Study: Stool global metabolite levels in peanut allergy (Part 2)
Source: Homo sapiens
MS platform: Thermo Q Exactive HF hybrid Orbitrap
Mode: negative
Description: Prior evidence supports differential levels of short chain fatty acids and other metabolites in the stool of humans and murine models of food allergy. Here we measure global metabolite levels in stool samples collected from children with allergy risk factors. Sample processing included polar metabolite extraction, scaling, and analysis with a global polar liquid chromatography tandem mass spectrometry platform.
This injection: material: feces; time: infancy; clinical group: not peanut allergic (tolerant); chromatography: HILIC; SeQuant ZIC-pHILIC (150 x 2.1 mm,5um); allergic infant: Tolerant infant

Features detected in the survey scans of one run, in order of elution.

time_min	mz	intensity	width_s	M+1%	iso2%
3.09	179.091	1.4e5	17	-	-
3.09	373.275	1.1e5	22	-	-
3.09	232.112	9.9e4	20	-	-
3.09	171.179	9.1e4	10	-	-
3.09	523.364	9.0e4	24	-	-
3.09	169.123	8.3e4	13	-	-
3.09	111.019	8.1e4	36	-	-
3.09	219.104	7.4e4	9	-	-
3.09	213.149	6.4e4	24	-	-
3.09	351.217	6.4e4	12	-	-
3.09	253.117	6.0e4	15	-	-
3.09	359.190	5.4e4	12	-	-
3.09	116.071	5.3e4	28	-	-
3.09	495.369	4.5e4	12	-	-
3.09	291.189	4.4e4	17	-	-
3.09	249.149	4.1e4	36	-	-
3.09	213.143	3.9e4	10	-	-
3.09	465.286	3.8e4	16	-	-
3.11	225.149	1.3e5	32	-	-
3.11	498.289	1.2e5	16	-	-
3.11	283.192	1.2e5	32	-	-
3.11	215.165	1.1e5	19	-	-
3.11	376.224	8.1e4	18	-	-
3.11	340.224	8.0e4	14	-	-
3.11	356.255	7.2e4	14	-	-
3.11	379.249	6.2e4	13	-	-
3.11	254.627	5.3e4	23	-	-
3.11	215.129	5.2e4	9	-	-
3.11	384.149	4.6e4	9	-	-
3.11	203.136	4.1e4	16	-	-
3.13	443.174	1.7e5	17	27	-
3.13	227.059	8.6e4	6	-	-
3.13	226.157	7.4e4	20	-	-
3.13	237.149	7.0e4	26	-	-
3.13	292.164	5.5e4	18	-	-
3.13	90.970	3.8e4	26	-	-
3.15	261.178	2.0e5	25	-	-
3.15	248.129	1.8e5	13	-	-
3.15	276.157	8.3e4	25	-	-
3.15	509.348	6.6e4	20	-	-
3.15	270.622	6.3e4	12	-	-
3.15	566.304	5.0e4	7	-	-
3.15	199.134	4.7e4	9	-	-
3.15	129.055	4.5e4	44	-	-
3.15	173.118	4.1e4	9	-	-
3.18	368.190	1.9e5	17	-	-
3.18	222.118	1.3e5	16	-	-
3.18	238.158	1.1e5	17	-	-
3.18	232.077	1.0e5	19	-	-
3.18	349.202	1.0e5	21	-	-
3.18	485.327	1.0e5	17	-	-
3.18	420.229	1.0e5	16	-	-
3.18	260.107	7.0e4	13	-	-
3.18	292.151	6.2e4	24	-	-
3.18	206.078	5.9e4	12	-	-
3.20	165.040	1.8e5	11	-	-
3.20	185.111	1.6e5	11	-	-
3.20	259.191	1.4e5	17	-	-
3.20	297.113	1.3e5	16	-	-
3.20	335.186	1.2e5	21	-	-
3.20	246.065	1.2e5	13	-	-
3.20	427.216	9.7e4	15	-	-
3.20	285.182	9.1e4	15	-	-
3.20	168.115	7.9e4	9	-	-
3.20	363.182	7.3e4	15	-	-
3.20	355.249	7.1e4	15	-	-
3.20	310.658	6.6e4	11	-	-
3.20	282.184	6.0e4	27	-	-
3.20	452.278	5.7e4	12	-	-
3.20	255.172	5.5e4	8	-	-
3.20	214.145	5.4e4	12	-	-
3.20	182.009	5.1e4	9	-	-
3.20	535.327	4.3e4	27	-	-
3.20	177.092	3.7e4	6	-	-
3.24	282.138	2.4e5	26	-	-
3.24	293.140	2.1e5	18	-	-
3.24	187.088	1.7e5	21	-	-
3.24	212.142	1.6e5	16	-	-
3.24	155.107	1.5e5	16	-	-
3.24	223.181	1.4e5	16	-	-
3.24	133.086	1.4e5	27	-	-
3.24	551.305	1.2e5	24	-	-
3.24	495.333	1.2e5	24	-	-
3.24	248.170	1.1e5	12	-	-
3.24	224.141	1.1e5	12	-	-
3.24	521.349	9.5e4	24	-	-
3.24	237.080	9.2e4	18	-	-
3.24	539.322	8.2e4	22	-	-
3.24	433.332	7.9e4	21	-	-
3.24	431.211	7.7e4	17	-	-
3.24	539.360	7.7e4	26	-	-
3.24	254.152	7.6e4	32	-	-
3.24	208.112	7.0e4	13	-	-
3.24	259.162	6.7e4	27	-	-
3.24	274.108	6.2e4	10	-	-
3.24	270.184	6.1e4	23	-	-
3.24	255.070	5.7e4	11	-	-
3.24	288.610	4.8e4	13	-	-
3.24	197.118	4.6e4	22	-	-
3.24	231.160	4.6e4	13	-	-
